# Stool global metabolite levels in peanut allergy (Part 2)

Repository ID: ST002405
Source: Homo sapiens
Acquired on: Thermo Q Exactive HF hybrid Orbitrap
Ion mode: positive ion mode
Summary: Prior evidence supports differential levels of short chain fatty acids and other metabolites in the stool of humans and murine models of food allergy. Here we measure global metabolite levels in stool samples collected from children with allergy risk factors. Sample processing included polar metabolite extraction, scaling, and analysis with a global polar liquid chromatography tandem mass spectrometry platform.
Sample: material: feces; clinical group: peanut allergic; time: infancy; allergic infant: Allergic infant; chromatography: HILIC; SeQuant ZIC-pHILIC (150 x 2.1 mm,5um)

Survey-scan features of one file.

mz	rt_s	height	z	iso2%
295.1568	429	4.0e5	-	-
178.0535	429	2.9e5	-	-
160.0433	429	2.6e5	-	-
334.1118	429	2.3e5	-	-
316.1351	429	1.9e5	-	-
131.0491	429	1.9e5	-	-
144.0815	429	1.8e5	-	-
120.0576	429	1.7e5	-	-
149.0602	429	1.7e5	-	-
408.2226	429	1.5e5	-	-
99.0448	429	1.4e5	-	-
260.1399	429	1.4e5	-	-
166.0089	429	1.2e5	-	-
176.0713	429	1.2e5	-	-
184.0611	429	1.1e5	-	-
132.0662	430	4.4e5	-	-
175.1102	430	4.1e5	-	-
276.1429	430	3.2e5	-	-
144.0810	430	1.5e5	-	-
165.6113	430	1.4e5	-	-
83.0499	430	1.4e5	-	-
486.2548	430	1.3e5	-	-
120.1053	430	1.3e5	-	-
207.1135	430	1.3e5	-	-
159.1126	430	1.1e5	-	-
166.1260	432	7.5e5	1	-
128.1075	432	4.3e5	-	-
137.0464	432	4.0e5	-	-
281.1413	432	3.1e5	-	-
138.0556	432	2.7e5	-	-
171.1498	432	2.6e5	-	-
208.0646	432	2.6e5	-	-
137.0658	432	1.8e5	-	-
445.2214	432	1.7e5	-	-
262.6618	432	1.3e5	2	-
166.0484	433	6.8e5	-	-
101.0604	433	6.0e5	-	-
221.1134	433	3.3e5	-	-
263.1226	433	1.4e5	-	-
144.9827	434	5.1e5	-	-
101.0605	434	4.9e5	-	-
252.1237	434	1.2e5	-	-
254.1419	434	1.2e5	-	-
250.1276	436	5.8e5	-	-
159.0632	436	5.4e5	-	-
114.0918	436	4.9e5	-	-
330.2152	436	4.0e5	-	-
186.1129	436	3.2e5	-	-
149.0438	436	3.1e5	-	-
186.0766	436	2.2e5	-	-
130.0868	436	2.1e5	-	-
300.3388	436	2.1e5	-	-
274.6562	436	1.5e5	-	-
160.0610	436	1.3e5	-	-
208.0984	436	1.3e5	-	-
168.0658	436	1.2e5	-	-
433.2231	436	1.0e5	-	-
274.1547	438	4.9e5	2	-
330.2122	438	3.4e5	-	-
215.1397	439	5.9e5	-	-
144.0660	439	3.4e5	-	-
209.1296	441	1.5e5	-	-
250.1296	442	5.4e5	-	-
206.1027	442	3.8e5	-	-
152.1285	442	3.7e5	-	-
451.2457	442	3.5e5	1	-
213.0991	442	2.5e5	-	-
239.0993	442	2.0e5	-	-
152.0920	442	1.8e5	-	-
219.0833	442	1.4e5	-	-
178.0714	442	1.4e5	-	-
206.1211	442	1.3e5	-	-
865.4434	442	1.3e5	-	-
72.0816	442	1.2e5	-	-
209.1278	442	1.1e5	-	-
369.1486	442	1.0e5	-	-
245.1123	442	1.0e5	-	-
188.0923	444	3.7e5	-	-
120.0662	444	3.2e5	-	-
192.0871	444	2.9e5	-	-
274.1572	444	2.7e5	-	-
197.1021	444	2.5e5	-	-
196.0609	444	2.4e5	-	-
146.9810	444	2.3e5	-	-
768.3893	444	2.3e5	1	-
164.0674	444	1.7e5	-	-
427.2271	444	1.5e5	-	-
142.0503	444	1.1e5	-	-
352.1255	445	5.0e5	1	-
150.1037	445	2.4e5	-	-
170.0787	445	1.8e5	-	-
196.0598	445	1.8e5	-	-
197.1030	445	1.7e5	-	-
384.6960	445	1.6e5	-	-
173.0926	445	1.6e5	-	-
282.1213	445	1.5e5	-	-
804.3957	445	1.3e5	-	-
282.1183	445	1.3e5	-	-
219.0852	445	1.2e5	-	-
144.9826	446	6.8e5	-	-
